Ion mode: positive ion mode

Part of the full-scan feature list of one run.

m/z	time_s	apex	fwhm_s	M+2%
515.352	912	5.8e1	3	-
991.528	912	2.8e1	7	-
562.530	913	4.4e1	7	-
630.596	913	2.5e1	5	-
156.987	913	2.1e1	8	-
273.124	913	5.6e1	4	-
314.275	913	5.1e1	7	-
618.589	913	4.1e1	5	-
266.117	913	3.5e1	5	-
582.590	913	3.5e1	9	-
610.630	914	2.8e1	5	-
658.616	914	2.8e1	12	-
296.121	914	2.6e1	3	-
607.244	914	2.4e1	3	-
115.965	914	6.6e1	38	-
824.541	914	5.8e1	7	-
831.517	914	4.2e1	8	-
610.618	914	3.2e1	7	-
551.529	914	2.3e1	8	-
145.956	915	5.6e1	40	-
546.497	915	3.3e1	15	-
117.960	915	2.7e1	12	-
676.658	915	2.5e1	8	-
661.636	915	2.1e1	4	-
591.550	915	2.0e1	6	-
510.493	915	4.5e1	2	-
622.610	915	3.5e1	5	-
453.784	915	3.4e1	6	-
574.539	915	3.3e1	4	-
272.116	915	3.2e1	3	-
265.109	915	2.6e1	3	-
692.682	915	2.0e1	5	-
578.548	916	4.6e1	5	-
101.008	916	4.4e1	45	-
576.545	916	4.3e1	3	-
638.647	916	2.7e1	4	-
575.514	916	2.1e1	4	-
637.642	916	2.0e1	4	-
471.325	916	6.6e1	12	-
223.985	916	4.1e1	6	-
